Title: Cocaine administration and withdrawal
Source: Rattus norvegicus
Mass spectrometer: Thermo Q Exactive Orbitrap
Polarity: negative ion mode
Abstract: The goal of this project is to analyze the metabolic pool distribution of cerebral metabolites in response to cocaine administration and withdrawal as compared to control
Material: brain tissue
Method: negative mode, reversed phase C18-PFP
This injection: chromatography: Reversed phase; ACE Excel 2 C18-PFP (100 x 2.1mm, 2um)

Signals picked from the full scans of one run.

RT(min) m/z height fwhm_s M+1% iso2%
2.20 481.3 8.9e3 1 - -
2.20 116.0 8.5e3 2 - -
2.20 350.2 8.3e3 2 - -
2.20 769.4 8.0e3 2 - -
2.20 302.2 8.0e3 3 - -
2.20 374.2 7.4e3 2 - -
2.20 836.2 7.2e3 2 - -
2.20 281.2 7.0e3 5 - -
2.20 506.2 7.0e3 3 - -
2.20 818.2 6.5e3 3 - -
2.20 179.1 6.3e3 3 - -
2.20 868.3 6.1e3 3 - -
2.20 269.3 5.9e3 2 - -
2.20 959.1 5.7e3 4 - -
2.21 445.0 2.9e4 2 35 -
2.21 458.2 1.9e4 2 32 19
2.21 721.4 1.7e4 2 - -
2.21 562.1 1.6e4 3 - -
2.21 724.1 1.5e4 2 - -
2.21 172.1 1.4e4 3 - -
2.21 444.2 1.4e4 2 - -
2.21 876.2 1.2e4 2 - -
2.21 655.2 1.1e4 4 - -
2.21 927.3 1.0e4 2 35 -
2.21 653.3 9.5e3 3 - -
2.21 505.2 9.4e3 3 - -
2.21 861.3 8.6e3 3 - -
2.21 673.2 8.6e3 3 - -
2.21 631.0 7.6e3 3 - -
2.21 875.3 7.1e3 4 - -
2.21 538.2 6.5e3 5 - -
2.21 915.6 6.5e3 4 - -
2.21 323.2 6.2e3 3 - -
2.22 258.1 3.4e4 2 19 -
2.22 420.2 2.9e4 2 25 9
2.22 260.2 2.5e4 2 28 -
2.22 330.2 1.6e4 2 - -
2.22 464.1 1.1e4 3 - -
2.22 473.4 6.7e3 6 - -
2.22 694.4 6.6e3 3 53 -
2.22 527.1 6.2e3 3 - -
2.22 973.1 6.1e3 7 - -
2.22 265.2 5.8e3 3 - -
2.23 288.1 2.2e4 2 - -
2.23 830.1 1.2e4 3 - -
2.23 276.1 9.3e3 3 - -
2.23 297.1 1.4e4 2 - -
2.23 582.1 6.1e3 4 - -
2.24 654.2 1.3e4 4 - -
2.24 737.2 9.2e3 2 - -
2.25 712.3 1.7e4 4 - -
2.25 396.2 9.8e3 7 - -
2.25 735.2 9.8e3 3 - -
2.25 795.1 7.8e3 3 - -
2.25 454.2 7.1e3 3 - -
2.25 773.0 7.1e3 2 56 -
2.25 392.2 5.7e3 2 - -
2.26 584.1 7.6e3 2 - -
2.26 461.1 7.6e3 4 - -
2.26 782.6 1.8e4 3 19 -
2.26 414.3 9.3e3 3 - -
2.26 373.1 9.1e3 3 - -
2.26 380.2 6.9e3 2 - -
2.27 367.1 1.4e4 2 23 24
2.27 607.5 8.9e3 4 - -
2.27 717.0 8.1e3 3 - -
2.27 606.1 7.0e3 2 - -
2.27 739.0 5.8e3 2 - -
2.28 455.2 1.6e4 2 33 -
2.28 608.1 1.4e4 2 - -
2.28 282.2 1.3e4 2 - -
2.28 285.2 7.8e3 2 - -
2.28 411.2 7.0e3 3 33 -
2.28 352.2 6.8e3 2 - -
2.29 499.0 3.2e4 2 34 -
2.29 172.1 2.4e4 2 - -
2.29 521.2 6.9e3 2 - -
2.29 498.3 6.6e3 2 - -
2.30 784.2 2.6e4 2 26 -
2.30 423.2 2.6e4 2 24 29
2.30 192.1 1.9e4 2 20 -
2.30 806.2 7.4e3 3 - -
2.30 863.3 7.2e3 3 - -
2.30 721.5 6.4e3 4 - -
2.30 862.2 5.9e3 4 - -
2.30 450.2 1.4e4 5 33 -
2.30 807.2 8.1e3 2 - -
2.30 932.2 6.2e3 7 55 -
2.31 384.2 1.2e4 2 33 -
2.31 817.1 8.3e3 2 - -
2.32 815.6 3.2e4 2 26 -
2.32 389.0 1.3e4 2 - -
2.32 838.5 5.7e3 5 - -
2.33 550.4 1.2e4 3 - -
2.33 720.3 8.5e3 2 - -
2.33 417.3 7.7e3 2 - -
2.33 506.2 7.1e3 3 - -
2.34 299.0 1.2e4 2 19 24
2.34 658.0 7.5e3 3 - -
2.34 358.1 2.0e4 2 - -
